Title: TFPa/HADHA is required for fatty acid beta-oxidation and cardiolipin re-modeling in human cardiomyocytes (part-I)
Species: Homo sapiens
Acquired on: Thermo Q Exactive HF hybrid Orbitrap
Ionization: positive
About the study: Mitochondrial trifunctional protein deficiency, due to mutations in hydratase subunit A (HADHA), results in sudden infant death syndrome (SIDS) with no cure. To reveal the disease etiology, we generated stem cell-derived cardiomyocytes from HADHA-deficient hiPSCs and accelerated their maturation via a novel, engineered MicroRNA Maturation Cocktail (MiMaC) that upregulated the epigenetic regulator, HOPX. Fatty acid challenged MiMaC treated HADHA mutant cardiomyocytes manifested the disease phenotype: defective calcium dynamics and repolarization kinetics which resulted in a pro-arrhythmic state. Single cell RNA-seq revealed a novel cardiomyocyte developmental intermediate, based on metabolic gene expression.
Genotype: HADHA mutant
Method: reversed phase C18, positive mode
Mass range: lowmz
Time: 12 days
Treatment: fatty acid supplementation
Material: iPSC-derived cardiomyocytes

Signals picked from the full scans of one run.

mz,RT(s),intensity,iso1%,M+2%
214.1053,186,3.0e5,-,-
537.2094,186,2.1e5,-,-
129.1022,187,6.2e5,-,-
387.2791,187,5.8e5,-,-
405.3184,187,2.7e5,-,-
432.2377,187,1.8e5,-,-
214.0704,187,2.4e5,-,-
458.3839,187,1.9e5,-,-
443.3476,188,1.3e6,29,-
881.5653,188,2.5e5,-,-
265.2523,188,2.8e5,-,-
551.2494,188,1.9e5,-,-
489.2798,189,1.6e6,24,-
500.4303,189,1.0e6,27,-
486.4148,189,1.0e6,22,-
472.3997,189,5.5e5,-,-
483.2627,189,4.6e5,34,-
302.2478,189,4.6e5,-,-
506.2702,189,3.7e5,-,-
541.2463,189,2.9e5,-,-
280.2634,189,2.0e5,-,-
131.1623,189,1.6e6,-,-
597.1650,189,2.8e5,-,-
595.1675,189,2.4e5,-,-
935.5113,189,2.4e5,-,-
811.5676,189,1.8e5,-,-
332.2924,190,4.9e5,-,-
508.4356,190,4.5e5,45,-
355.3681,191,2.0e5,-,-
276.2684,191,1.8e5,-,-
401.3414,191,5.0e5,-,-
380.2793,192,1.1e6,-,-
717.4586,192,7.2e5,-,-
367.2672,192,5.1e5,-,-
338.2326,192,2.6e5,-,-
279.1769,192,2.1e5,-,-
449.3985,192,3.0e5,-,-
489.3912,192,2.3e5,-,-
198.1766,192,2.1e5,-,-
146.0634,192,2.0e5,-,-
164.9299,192,2.0e5,-,-
362.3415,193,3.6e5,-,-
534.3708,194,2.1e5,-,-
298.3104,194,2.2e6,21,-
269.2263,194,1.6e6,22,-
489.3129,194,5.0e5,31,-
328.2397,194,4.3e5,25,-
216.9227,194,3.4e5,-,-
576.4175,194,3.4e5,37,-
511.2945,194,2.5e5,-,-
164.9205,194,2.0e5,-,-
382.3009,194,2.6e5,-,-
303.1470,195,1.9e5,-,-
420.2896,195,5.6e5,-,-
579.2927,195,2.2e5,-,-
336.3259,196,1.6e6,24,-
131.1623,196,1.5e6,-,-
568.3786,196,4.0e5,32,-
211.1935,196,3.9e5,-,-
352.2481,196,3.9e5,-,-
225.2092,196,3.8e5,-,-
691.4184,196,3.5e5,-,-
358.3078,196,2.3e5,-,-
256.2272,196,1.8e5,-,-
435.3218,197,4.5e5,-,-
317.1147,197,3.1e5,-,-
415.2724,197,2.1e5,-,-
505.4726,198,4.2e5,31,-
628.1946,198,2.2e6,55,41
429.2401,198,2.5e5,-,-
342.1676,198,1.9e5,-,-
323.1965,199,2.6e5,-,-
503.4569,199,1.1e6,35,-
929.4052,200,7.6e5,-,-
214.0999,200,7.0e5,-,-
958.4564,200,4.8e5,73,21
214.0735,200,3.4e5,-,-
916.4086,200,2.1e5,-,-
986.4879,200,2.5e6,70,25
904.8711,200,1.4e6,97,-
907.8507,200,1.2e6,29,-
965.3077,200,4.4e5,59,72
944.4424,200,3.1e5,57,-
221.3379,200,2.9e5,-,-
225.8452,200,2.3e5,-,-
924.3272,200,2.3e5,-,-
221.3446,200,2.0e5,-,-
923.3227,201,2.3e5,-,-
298.3102,201,1.9e5,-,-
198.1766,202,2.2e5,22,-
381.2977,203,2.9e5,-,-
211.1933,203,2.7e5,-,-
659.4808,203,2.5e5,91,-
323.1964,203,1.9e5,-,-
316.2635,204,2.8e5,-,-
146.0633,204,1.9e5,-,-
464.3731,205,2.7e6,33,-
429.2400,205,2.2e6,26,9
691.4181,205,1.4e6,48,9
167.0338,205,1.2e6,-,-
454.2925,205,9.9e5,33,-
209.0807,205,9.7e5,-,-
191.0702,205,7.9e5,-,-
422.3260,205,4.0e5,-,-
449.3371,205,2.9e5,-,-
481.2531,205,2.4e5,-,-
190.0497,205,2.1e5,-,-
798.5876,205,1.2e6,47,-
450.3577,205,1.2e6,31,-
490.4251,205,9.1e5,32,-
471.2249,205,8.3e5,-,-
121.0284,205,7.4e5,-,-
261.1483,205,4.9e5,-,-
615.4551,205,2.9e5,37,-
593.4418,206,2.4e5,47,-
135.0837,206,4.0e5,-,-
214.0739,206,3.1e5,-,-
388.3425,206,2.7e5,-,-
371.3154,207,7.3e5,-,-
636.4600,207,2.0e6,38,-
448.3909,207,5.0e5,-,-
470.3729,207,4.3e5,-,-
425.4464,207,3.9e5,-,-
471.3802,207,3.8e5,32,-
571.4289,207,3.1e5,59,-
549.4155,207,2.3e5,52,-
431.3882,207,2.0e5,-,-
568.1917,208,7.2e5,45,39
368.4249,208,6.9e5,28,-
360.3236,208,2.6e5,-,-
131.1624,208,1.6e6,-,-
484.4359,208,2.3e5,37,-
579.2927,209,2.4e5,-,-
164.9205,209,2.2e5,-,-
527.4025,209,1.9e5,56,-
510.4517,209,7.7e5,39,-
395.3132,209,3.3e5,28,-
214.1087,209,2.0e5,-,-
503.4569,210,2.2e5,-,-
381.2978,210,2.6e5,-,-
214.0800,211,8.4e5,-,-
409.3788,211,4.1e5,28,-
214.1478,211,1.9e5,-,-
401.2639,212,3.3e5,31,-
461.3628,212,5.2e5,29,-
483.3803,212,3.3e5,-,-
459.2226,212,2.3e5,-,-
548.4676,212,2.3e5,-,-
517.4727,213,1.2e6,34,-
364.3575,213,1.1e6,22,-
150.0267,214,1.4e6,-,-
135.0838,214,4.4e5,-,-
367.3183,214,2.0e5,-,-
571.3970,214,6.8e5,31,-
505.4727,214,1.9e5,-,-
214.0739,215,3.5e5,-,-
473.3180,215,2.8e5,-,-
198.1768,216,2.5e5,20,-
684.4966,216,1.1e6,41,9
216.9227,216,3.6e5,-,-
226.9512,217,3.0e5,-,-
519.4881,217,2.6e5,53,-
158.1539,217,2.0e5,-,-
130.1616,218,2.6e5,-,-
546.4068,218,1.1e6,29,-
382.3790,218,7.2e5,33,-
459.3019,218,6.8e5,-,-
697.6581,218,4.0e5,46,-
504.3600,218,2.5e5,-,-
481.2838,218,2.4e5,-,-
164.9300,218,2.2e5,-,-
131.1624,219,1.6e6,-,-
383.3993,219,1.2e6,23,-
476.3288,219,1.1e6,35,-
560.4227,219,3.7e5,-,-
640.4333,219,3.6e5,-,-
321.3150,219,3.2e5,-,-
355.3681,219,3.2e5,-,-
214.1053,219,3.1e5,-,-
398.3738,219,3.0e5,41,-
425.4464,219,2.2e5,-,-
376.2972,219,2.1e5,-,-
330.2793,219,5.3e5,28,-
461.3624,221,2.3e6,32,-
702.2134,221,1.6e6,61,45
548.4677,221,1.0e6,38,-
506.4204,221,7.4e5,30,-
483.3443,221,6.2e5,40,-
562.4826,221,4.6e5,35,-
429.3726,221,2.3e5,-,-
471.1053,222,3.7e5,-,-
472.1127,222,2.8e5,-,-
654.4517,222,5.7e5,41,-
659.4066,222,2.7e5,42,-
473.1010,222,1.9e5,-,-
517.4726,223,6.4e5,36,-
519.4884,223,3.6e5,46,-
579.2925,223,2.0e5,21,-
198.1766,223,2.0e5,-,-
691.4183,223,2.5e5,-,-
463.3780,224,3.4e5,-,-
131.1623,225,1.7e6,-,-
124.0870,225,3.7e5,-,-
211.1935,226,3.7e5,-,-
317.1148,226,3.5e5,-,-
225.2092,226,3.4e5,-,-
700.4908,226,2.3e5,33,-
533.5039,226,2.2e5,49,-
214.1087,227,2.3e5,-,-
836.5437,227,8.8e5,47,17
361.2735,227,7.9e5,25,-
531.4883,227,7.0e5,41,-
841.4993,227,5.4e5,65,16
520.4362,227,3.4e5,-,-
863.4809,227,3.0e5,64,-
819.5169,227,2.4e5,53,-
188.0547,228,4.0e5,-,-
553.4073,228,1.9e5,24,-
419.3154,228,2.6e6,24,5
441.2973,228,1.4e6,31,-
464.3730,228,8.3e5,32,-
214.1053,228,2.7e5,-,-
356.2946,228,1.9e5,-,-
323.1965,229,2.8e5,-,-
750.5638,229,2.4e5,52,-
135.0838,230,4.2e5,-,-
496.3996,230,2.5e5,-,-
817.4992,230,5.6e5,57,-
795.5165,230,3.2e5,46,-
719.5701,231,1.4e6,45,11
812.5439,231,8.7e5,53,16
839.4814,231,4.0e5,42,-
130.1614,231,2.5e5,-,-
741.5519,231,2.4e5,40,-
582.3937,231,2.9e5,57,-
141.0004,232,2.7e6,-,-
676.4914,232,3.2e5,45,-
531.4884,232,4.1e5,36,-
726.5065,232,3.0e5,53,-
480.4054,233,4.4e5,28,-
776.5801,233,4.0e5,46,-
156.1131,234,1.1e6,-,-
337.2736,234,8.4e5,22,-
642.2105,234,7.4e5,58,41
788.5444,234,5.8e5,45,-
793.4989,234,4.1e5,51,-
447.3832,234,3.5e5,24,-
228.1048,234,3.5e5,-,-
815.4807,234,3.2e5,39,-
771.5156,234,2.3e5,41,-
279.1770,234,1.9e5,-,-
198.1766,235,2.2e5,-,-
214.0706,235,1.9e5,-,-
1169.7150,236,1.1e6,63,25
1191.6963,236,6.3e5,60,25
712.5278,236,2.1e5,39,-
636.4962,237,1.6e6,33,11
512.4674,237,2.2e5,43,-
538.4830,237,2.0e5,-,-
434.3344,237,2.0e5,-,-
361.2734,238,4.3e5,28,-
862.5595,238,6.8e5,51,21
496.3996,238,6.5e5,34,-
433.3310,238,6.0e5,-,-
867.5149,238,3.6e5,77,-
387.2891,238,3.2e5,23,-
889.4960,238,2.8e5,56,-
524.4308,238,2.5e5,52,-
566.4783,238,1.9e5,-,-
366.3729,239,2.0e6,28,2
508.4361,239,4.5e5,34,-
564.4989,239,2.4e5,20,-
453.4776,239,2.1e5,20,-
131.1623,239,1.7e6,-,-
480.4050,239,1.1e6,30,-
463.3781,239,1.1e6,-,-
550.4830,239,5.4e5,-,-
485.3599,239,4.4e5,29,-
551.4862,239,3.3e5,-,-
214.9531,239,1.9e5,-,-
455.3131,239,2.7e5,31,-
214.1014,240,7.5e5,-,-
717.5545,240,3.3e5,47,-
726.5071,240,2.7e5,44,-
131.1623,241,1.7e6,-,-
545.5041,241,7.6e5,36,-
337.2737,241,3.1e5,-,-
814.5593,241,2.0e5,39,-
592.4335,242,3.4e5,45,-
437.4099,242,1.9e5,-,-
156.1131,243,1.1e6,9,-
300.1445,243,5.8e5,-,-
187.0575,243,4.3e5,-,-
752.5220,243,4.3e5,52,-
662.5122,243,3.3e5,-,-
862.6245,243,3.1e5,62,-
1186.6917,243,2.9e5,143,-
447.3830,243,2.8e5,30,-
274.0917,243,2.8e5,-,-
798.5639,243,2.4e5,63,-
1198.1853,243,2.1e5,183,-
772.5485,243,2.0e5,62,21
366.2638,243,2.4e6,23,-
380.2794,243,1.6e6,-,-
700.5720,243,1.4e6,39,11
236.1675,243,1.1e6,11,-
778.5379,243,1.0e6,43,13
1197.6838,243,7.2e5,52,-
352.2482,243,5.4e5,29,-
721.5853,243,5.4e5,46,-
200.0737,243,5.2e5,-,-
168.8826,243,5.0e5,-,-
1176.2034,243,4.4e5,-,-
520.5082,243,3.9e5,39,-
1135.7101,243,3.8e5,51,-
838.5592,243,3.8e5,55,11
292.1028,243,3.3e5,-,-
168.8872,243,3.3e5,-,-
682.5622,243,3.2e5,-,-
184.0733,243,3.2e5,-,-
828.5548,243,3.2e5,30,-
750.5646,243,3.1e5,46,-
538.5187,243,2.8e5,50,-
843.5143,243,2.7e5,-,-
338.2327,243,2.6e5,-,-
128.1883,243,2.5e5,-,-
936.6142,243,2.4e5,90,-
371.2403,243,2.3e5,-,-
169.1335,243,2.2e5,-,-
614.4091,243,2.0e5,56,-
948.1051,243,2.0e5,-,-
746.5332,243,1.9e5,-,-
702.5068,244,2.7e6,39,11
139.1230,245,3.3e5,-,-
724.4886,245,2.3e5,50,-
776.2322,245,9.4e5,61,59
864.5749,245,4.6e5,52,-
381.2829,246,3.3e5,-,-
869.5304,246,2.7e5,61,-
131.1624,246,1.7e6,-,-
170.0964,246,2.2e5,-,-
389.3052,246,2.2e5,29,-
382.3231,246,1.8e5,-,-
436.3214,247,6.5e5,29,-
485.3600,247,3.4e5,-,-
211.1935,247,2.9e5,-,-
216.9227,247,2.5e5,-,-
226.9512,247,1.9e5,-,-
668.4656,247,2.9e5,41,32
481.3788,247,2.0e5,17,-
722.5341,248,4.9e5,-,-
517.3790,248,4.4e5,39,-
522.4647,248,2.0e5,-,-
279.1448,248,1.9e5,-,-
460.3633,249,3.0e5,41,-
387.2894,249,2.8e5,-,-
130.1614,249,2.7e5,-,-
888.5749,249,2.2e5,67,-
210.0583,249,1.9e5,-,-
723.5412,249,2.2e6,49,11
135.0838,249,4.2e5,-,-
435.3598,249,3.9e5,-,-
814.5593,250,2.0e6,45,12
819.5146,250,1.3e6,47,16
361.2736,250,1.1e6,28,-
340.3573,250,9.1e5,26,-
700.4891,250,7.8e5,49,-
797.5332,250,7.5e5,49,18
841.4970,250,5.1e5,60,-
340.2929,250,4.1e5,-,-
840.5743,250,2.5e5,70,-
212.0742,250,3.7e5,-,-
508.4356,250,1.9e5,-,-
463.3781,250,1.3e6,24,-
366.3729,250,8.3e5,21,-
538.3680,250,5.2e5,45,-
131.1624,251,1.7e6,-,-
480.4037,251,1.1e6,27,-
719.5699,251,5.2e5,33,-
970.4933,251,2.5e6,64,22
778.5379,251,2.1e6,49,-
913.4110,251,9.0e5,-,-
942.4618,251,4.7e5,66,25
928.4292,251,3.3e5,-,-
927.4268,251,2.7e5,-,-
907.3284,251,2.5e5,56,-
984.5086,251,2.0e5,-,-
502.4464,252,2.4e6,31,5
457.3886,252,1.5e6,26,-
558.5093,252,6.8e5,-,-
537.3293,252,6.5e5,23,32
129.1022,252,5.9e5,-,-
501.4264,252,3.0e5,-,-
530.4777,252,2.4e5,22,-
198.1767,252,2.2e5,-,-
650.5124,252,1.8e5,32,-
495.3446,252,1.1e6,26,-
544.4936,252,5.9e5,-,-
547.3582,252,3.6e5,42,-
757.5227,252,1.9e5,-,-
